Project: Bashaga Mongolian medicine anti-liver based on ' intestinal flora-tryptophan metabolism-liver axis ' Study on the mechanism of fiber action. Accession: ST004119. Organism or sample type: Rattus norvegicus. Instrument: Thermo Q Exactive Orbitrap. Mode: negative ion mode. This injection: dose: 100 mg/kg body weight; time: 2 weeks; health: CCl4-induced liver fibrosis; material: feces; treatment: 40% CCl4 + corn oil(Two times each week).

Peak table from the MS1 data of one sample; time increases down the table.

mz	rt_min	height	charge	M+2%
393.1947	5.75	3.7e5	-	-
605.2027	5.75	2.3e5	-	-
301.2017	5.75	2.1e5	-	-
287.2225	5.75	1.9e5	-	-
535.2729	5.75	1.8e5	-	-
449.2436	5.75	1.6e5	-	-
383.2419	5.75	1.4e5	-	-
968.4775	5.75	8.2e4	-	-
469.3283	5.79	4.9e5	-	-
164.8349	5.79	4.7e5	-	-
505.3531	5.79	3.7e5	-	-
544.1769	5.79	3.5e5	-	-
571.1953	5.79	2.8e5	-	-
534.3068	5.79	1.5e5	-	-
556.2884	5.79	1.4e5	-	-
572.3429	5.79	1.3e5	-	-
409.2588	5.79	1.3e5	-	-
161.8745	5.79	9.1e4	-	-
526.3202	5.82	4.8e5	1	-
659.3178	5.82	3.5e5	-	-
649.2686	5.82	3.3e5	-	-
712.2637	5.82	3.3e5	-	-
191.8541	5.82	3.3e5	-	-
595.3991	5.82	3.1e5	-	-
685.2454	5.82	1.9e5	-	-
185.8647	5.82	1.8e5	-	-
451.3058	5.82	1.4e5	-	-
656.3285	5.82	1.3e5	1	-
633.3018	5.82	1.2e5	-	-
459.1141	5.82	9.9e4	-	-
216.0124	5.82	9.2e4	-	-
748.2408	5.82	9.2e4	-	-
285.2068	5.82	9.0e4	-	-
570.3641	5.82	8.2e4	-	-
483.2745	5.82	8.1e4	-	-
695.2741	5.86	3.4e5	-	-
702.3081	5.86	2.1e5	-	-
459.1790	5.86	1.7e5	-	-
731.4937	5.86	1.1e5	-	-
126.8796	5.86	4.6e4	-	-
491.2097	5.89	3.5e5	-	-
403.2484	5.89	2.7e5	1	-
622.2655	5.89	1.7e5	-	-
159.8775	5.89	1.4e5	-	-
309.2067	5.89	1.3e5	-	-
315.2174	5.89	1.3e5	-	-
507.3684	5.89	1.1e5	-	-
494.3196	5.89	1.1e5	-	-
349.2381	5.89	1.0e5	-	-
279.7963	5.89	8.8e4	-	-
158.8455	5.89	7.2e4	-	-
349.2147	5.93	4.5e5	-	-
538.3531	5.93	3.8e5	-	-
549.2519	5.93	2.5e5	1	-
511.3858	5.93	1.8e5	-	-
494.3957	5.93	1.4e5	-	-
558.3652	5.93	1.1e5	-	-
481.3165	5.93	9.7e4	-	-
553.3738	5.93	6.8e4	-	-
601.3576	5.93	6.4e4	-	-
540.3612	5.93	4.3e4	-	-
510.3254	5.96	5.0e5	-	-
307.1911	5.96	3.4e5	-	-
457.2951	5.96	2.6e5	-	-
645.2359	5.96	1.5e5	-	-
679.2158	5.96	1.4e5	-	-
487.1732	5.96	1.1e5	-	-
562.3015	5.96	8.7e4	-	-
513.3060	5.96	4.5e4	-	-
221.1539	6.00	4.6e5	-	-
465.2973	6.00	2.9e5	1	-
569.1791	6.00	2.9e5	-	-
365.2328	6.00	2.1e5	-	-
552.1884	6.00	2.1e5	1	-
361.1630	6.00	1.9e5	-	-
584.2830	6.00	1.9e5	-	-
477.3579	6.00	1.6e5	-	-
550.1109	6.00	1.5e5	-	-
419.2915	6.00	1.4e5	-	-
401.2805	6.00	1.4e5	-	-
401.1997	6.00	1.3e5	-	-
603.1869	6.00	1.2e5	-	-
225.9259	6.00	1.2e5	-	-
220.1461	6.00	1.2e5	-	-
877.6165	6.00	1.0e5	-	-
525.1712	6.00	1.0e5	-	-
427.2423	6.00	1.0e5	-	-
552.1077	6.00	1.0e5	-	-
335.2226	6.00	1.0e5	-	-
406.2678	6.00	9.8e4	-	-
524.3298	6.00	7.5e4	-	-
463.3427	6.03	3.5e5	1	-
474.2467	6.03	2.9e5	-	-
519.2776	6.03	2.2e5	-	-
279.1597	6.03	1.5e5	-	-
554.3479	6.03	1.5e5	-	-
451.2156	6.03	1.3e5	-	-
542.1603	6.03	1.2e5	-	-
166.8906	6.03	1.2e5	-	-
512.3236	6.03	8.9e4	-	-
578.1813	6.03	8.5e4	-	-
447.2279	6.03	8.2e4	-	-
393.1003	6.03	7.8e4	-	-
620.1766	6.03	7.1e4	-	-
158.9773	6.03	5.1e4	-	-
476.3096	6.03	4.8e4	-	-
190.8575	6.03	4.8e4	-	-
216.8833	6.03	3.1e4	-	-
513.3427	6.07	2.1e5	1	-
386.2908	6.07	1.4e5	-	-
208.9356	6.07	9.1e4	-	-
401.2348	6.07	7.8e4	-	-
471.2409	6.07	6.0e4	-	-
379.2145	6.07	5.7e4	-	-
659.4721	6.07	5.5e4	-	-
474.2935	6.07	5.3e4	-	-
409.2223	6.07	3.9e4	-	-
542.3154	6.11	2.7e5	-	-
120.8975	6.11	1.1e5	-	-
381.2264	6.11	9.1e4	-	-
421.1896	6.11	6.6e4	-	-
425.1999	6.11	5.3e4	-	-
136.9085	6.11	5.1e4	-	-
324.8458	6.11	4.3e4	-	-
221.8419	6.11	4.1e4	-	-
496.3724	6.11	4.1e4	-	-
207.1019	6.11	3.9e4	-	-
748.3874	6.14	5.1e5	1	-
462.3215	6.14	2.3e5	1	-
665.2367	6.14	2.2e5	-	-
531.2988	6.14	1.6e5	-	-
638.2177	6.14	1.4e5	-	-
643.3231	6.14	1.3e5	-	-
525.2880	6.14	1.2e5	-	-
631.2561	6.14	1.0e5	-	-
359.2254	6.14	6.3e4	-	-
306.8153	6.14	5.9e4	-	-
357.2644	6.14	5.4e4	-	-
533.3110	6.14	3.9e4	-	-
197.9093	6.14	3.8e4	-	-
555.3895	6.14	3.6e4	-	-
229.9152	6.14	3.5e4	-	-
139.8715	6.18	1.6e5	-	-
475.3430	6.18	1.4e5	-	-
207.1382	6.18	1.0e5	-	-
325.1655	6.18	8.3e4	-	-
188.8605	6.18	8.1e4	-	-
387.1844	6.18	6.6e4	-	-
281.1755	6.18	5.8e4	-	-
455.2666	6.18	5.7e4	-	-
510.3510	6.18	4.6e4	-	-
537.2153	6.22	3.2e5	1	-
476.2627	6.22	2.7e5	1	-
361.2052	6.22	2.2e5	1	-
277.1805	6.22	1.9e5	-	-
448.3144	6.22	1.4e5	-	-
449.2430	6.22	1.1e5	-	-
293.2119	6.22	1.0e5	-	-
405.1948	6.22	8.9e4	-	-
541.2105	6.22	7.7e4	-	-
554.2048	6.22	7.5e4	-	-
549.2879	6.22	6.1e4	-	-
509.2569	6.22	5.6e4	-	-
576.1866	6.22	5.0e4	-	-
166.8321	6.22	4.7e4	-	-
216.8839	6.22	3.7e4	-	-
372.1660	6.25	1.6e5	-	-
483.3108	6.25	1.1e5	-	-
544.2502	6.25	9.0e4	-	-
565.3392	6.25	6.4e4	-	-
551.2673	6.25	6.0e4	-	-
480.3408	6.25	6.0e4	-	-
622.1909	6.25	6.0e4	-	-
551.3584	6.25	5.5e4	-	-
328.0521	6.25	5.1e4	-	-
553.3379	6.25	4.3e4	-	-
549.3427	6.25	3.4e4	-	-
122.8946	6.25	3.2e4	-	-
539.3041	6.29	5.3e5	1	-
497.3482	6.29	4.9e5	1	-
510.3256	6.29	4.8e5	-	-
558.3042	6.29	4.5e5	-	-
391.3117	6.29	4.4e5	-	-
541.3151	6.29	3.7e5	-	-
145.8609	6.29	2.7e5	-	-
527.2590	6.29	2.5e5	1	-
626.2170	6.29	1.8e5	-	-
544.1762	6.29	1.7e5	-	-
527.3179	6.29	1.3e5	-	-
371.1530	6.29	1.2e5	-	-
573.2508	6.29	1.1e5	-	-
836.4886	6.29	1.1e5	-	-
883.4992	6.29	1.1e5	-	-
572.3435	6.29	9.3e4	-	-
863.6019	6.29	9.2e4	-	-
841.6164	6.29	8.3e4	-	-
211.1332	6.29	8.1e4	-	-
543.1683	6.29	7.4e4	-	-
534.1918	6.32	5.2e5	-	-
837.4945	6.32	4.1e5	1	-
492.2341	6.32	3.7e5	-	-
571.1955	6.32	3.5e5	1	26
552.1265	6.32	3.4e5	1	77
508.1994	6.32	3.4e5	1	-
509.2237	6.32	3.2e5	-	-
524.1712	6.32	3.0e5	-	-
511.3275	6.32	2.9e5	-	-
316.2568	6.32	2.8e5	-	-
879.6332	6.32	2.7e5	-	-
287.2225	6.32	2.3e5	-	-
516.1497	6.32	2.2e5	-	-
521.2418	6.32	2.2e5	1	-
559.1968	6.32	2.0e5	1	-
481.1803	6.32	1.8e5	-	-
518.1460	6.32	1.8e5	-	-
351.1843	6.32	1.8e5	-	-
539.2158	6.32	1.7e5	-	-
233.1541	6.32	1.7e5	-	-
653.2372	6.32	1.6e5	-	-
532.2131	6.32	1.5e5	-	-
468.2728	6.32	1.4e5	-	-
345.2098	6.32	1.2e5	-	-
556.1209	6.32	1.0e5	-	-
621.3057	6.32	9.8e4	-	-
637.1395	6.32	9.3e4	-	-
654.1295	6.32	9.2e4	-	-
873.5446	6.32	8.9e4	-	-
401.1996	6.32	8.8e4	-	-
489.2143	6.32	8.6e4	-	-
545.3140	6.32	8.4e4	-	-
563.2671	6.32	7.3e4	-	-
600.1867	6.32	6.4e4	-	-
403.2151	6.32	4.6e4	-	-
505.2805	6.32	3.9e4	-	-
570.3271	6.32	3.5e4	-	-
385.2029	6.32	3.1e4	-	-
501.3220	6.36	2.9e5	-	-
423.1874	6.36	2.8e5	-	-
417.2283	6.36	2.7e5	1	-
464.2759	6.36	2.4e5	1	-
555.3310	6.36	2.2e5	-	-
391.1615	6.36	9.0e4	-	-
467.3004	6.36	8.7e4	-	-
365.2327	6.36	8.0e4	-	-
243.1960	6.36	7.3e4	-	-
119.9456	6.36	5.8e4	-	-
498.2968	6.36	4.7e4	-	-
431.3161	6.40	2.0e5	1	-
433.2951	6.40	1.9e5	-	-
341.2328	6.40	1.1e5	-	-
487.1739	6.40	1.1e5	-	-
567.2628	6.40	9.1e4	-	-
633.2717	6.40	6.4e4	-	-
407.2435	6.40	5.3e4	-	-
471.3438	6.43	2.2e5	-	-
570.3041	6.43	1.7e5	-	-
665.2367	6.43	1.4e5	-	-
638.2178	6.43	1.2e5	-	-
368.2802	6.43	1.0e5	-	-
543.2992	6.43	9.3e4	-	-
351.2172	6.43	8.4e4	-	-
357.2278	6.43	6.9e4	-	-
445.2574	6.43	5.5e4	-	-
436.2464	6.47	4.4e5	-	-
212.8839	6.47	2.9e5	-	-
521.3478	6.47	1.7e5	1	-
427.2094	6.47	1.4e5	-	-
437.2380	6.47	1.4e5	-	-
333.2067	6.47	1.2e5	-	-
766.5334	6.47	9.9e4	-	-
470.3225	6.47	8.2e4	-	-
485.2906	6.47	8.1e4	-	-
631.2557	6.47	7.5e4	-	-
493.2630	6.47	3.5e4	-	-
146.0235	6.47	3.2e4	-	-
182.8958	6.47	2.9e4	-	-
488.3095	6.47	2.9e4	-	-
188.8937	6.50	2.3e5	-	-
551.3039	6.50	1.6e5	1	-
643.3230	6.50	1.3e5	-	-
474.2622	6.50	1.0e5	1	-
507.2783	6.50	9.3e4	-	-
343.2848	6.50	9.2e4	-	-
543.3347	6.50	7.8e4	-	-
541.3733	6.50	5.4e4	-	-
453.3212	6.50	4.6e4	-	-
538.2919	6.50	4.1e4	-	-
147.9407	6.50	3.0e4	-	-
389.2002	6.54	4.9e5	1	-
103.9188	6.54	3.7e5	-	-
465.3217	6.54	2.6e5	1	-
469.2956	6.54	2.1e5	-	-
265.2170	6.54	1.1e5	-	-
659.3169	6.54	1.1e5	-	-
479.3738	6.54	7.4e4	-	-
465.2307	6.54	7.3e4	-	-
618.3049	6.54	6.6e4	-	-
443.3011	6.54	6.3e4	-	-
496.4122	6.54	5.8e4	-	-
306.8153	6.54	5.4e4	-	-
222.9127	6.54	4.2e4	-	-
536.3668	6.54	3.8e4	-	-
275.9056	6.54	3.6e4	-	-
147.9378	6.54	3.4e4	-	-
147.9166	6.54	3.0e4	-	-
283.1912	6.57	1.8e5	-	-
417.3006	6.57	1.5e5	-	-
977.5950	6.57	1.2e5	1	-
235.9255	6.57	8.9e4	-	-
349.2016	6.57	8.3e4	-	-
511.3629	6.57	6.2e4	-	-
320.8860	6.57	6.2e4	-	-
387.1841	6.57	4.5e4	-	-
532.3065	6.57	4.2e4	-	-
182.9183	6.57	4.1e4	-	-
342.8439	6.57	3.5e4	-	-
411.1471	6.57	3.1e4	-	-
305.1755	6.61	4.9e5	-	-
361.2413	6.61	2.3e5	-	-
639.4467	6.61	1.3e5	-	-
476.3468	6.61	1.1e5	-	-
319.1912	6.61	1.1e5	-	-
501.2883	6.61	1.0e5	-	-
363.2176	6.61	9.7e4	-	-
433.2588	6.61	9.6e4	-	-
249.1128	6.61	9.3e4	-	-
339.2537	6.61	8.3e4	-	-
381.2261	6.61	8.2e4	-	-
469.3161	6.61	7.7e4	-	-
362.8750	6.61	6.6e4	-	-
458.2997	6.61	6.6e4	-	-
388.2573	6.61	6.1e4	-	-
207.9304	6.61	4.8e4	-	-
391.2145	6.61	3.3e4	-	-
445.2955	6.65	4.3e5	1	-
388.3065	6.65	3.2e5	1	-
531.3319	6.65	1.3e5	-	-
154.0623	6.65	1.3e5	-	-
417.2643	6.65	1.1e5	-	-
307.1160	6.65	1.1e5	-	-
223.1696	6.65	8.7e4	-	-
476.3093	6.65	5.2e4	-	-
447.2745	6.65	5.0e4	-	-
419.2437	6.65	4.0e4	-	-
190.0136	6.65	4.0e4	-	-
521.2569	6.65	4.0e4	-	-
338.8587	6.65	4.0e4	-	-
332.1736	6.65	3.9e4	-	-
375.2195	6.65	3.9e4	-	-
211.9459	6.65	3.8e4	-	-
127.8689	6.65	3.7e4	-	-
455.2800	6.65	3.6e4	-	-
215.8679	6.65	3.5e4	-	-
249.8915	6.65	3.2e4	-	-
145.9404	6.65	3.0e4	-	-
541.2828	6.65	2.8e4	-	-
510.3254	6.68	2.4e5	-	-
527.3025	6.68	1.4e5	-	-
383.1893	6.68	9.9e4	-	-
527.2680	6.68	9.5e4	-	-
249.8483	6.68	6.1e4	-	-
314.8171	6.68	5.5e4	-	-
504.3690	6.68	4.6e4	-	-
480.3409	6.68	4.5e4	-	-
226.9083	6.68	4.4e4	-	-
232.8580	6.68	3.9e4	-	-
211.9205	6.68	3.8e4	-	-
251.8455	6.68	3.4e4	-	-
433.3318	6.72	3.9e5	1	-
459.3116	6.72	3.6e5	1	-
621.4001	6.72	2.8e5	1	-
483.3111	6.72	2.7e5	-	-
295.1548	6.72	1.9e5	-	-
511.2728	6.72	1.2e5	1	-
196.9056	6.72	7.7e4	-	-
506.3196	6.72	4.5e4	-	-
244.8963	6.72	4.3e4	-	-
622.1664	6.72	4.1e4	-	-
446.1605	6.72	3.6e4	-	-
196.9255	6.72	3.4e4	-	-
337.8761	6.72	3.3e4	-	-
455.3162	6.76	4.9e5	1	-
503.3375	6.76	3.4e5	1	-
475.3433	6.76	2.8e5	-	-
194.0813	6.76	2.0e5	-	-
405.2310	6.76	1.9e5	-	-
618.1731	6.76	1.7e5	1	80
623.3247	6.76	1.0e5	-	-
146.9222	6.76	9.4e4	-	-
331.1911	6.76	8.1e4	-	-
610.2226	6.76	7.7e4	-	-
529.3161	6.76	6.3e4	-	-
640.4496	6.76	5.8e4	-	-
496.3127	6.76	5.3e4	-	-
225.1489	6.76	4.6e4	-	-
509.2571	6.76	4.5e4	-	-
237.0611	6.76	4.4e4	-	-
409.2584	6.76	3.7e4	-	-
216.8839	6.76	3.6e4	-	-
553.2835	6.76	3.6e4	-	-
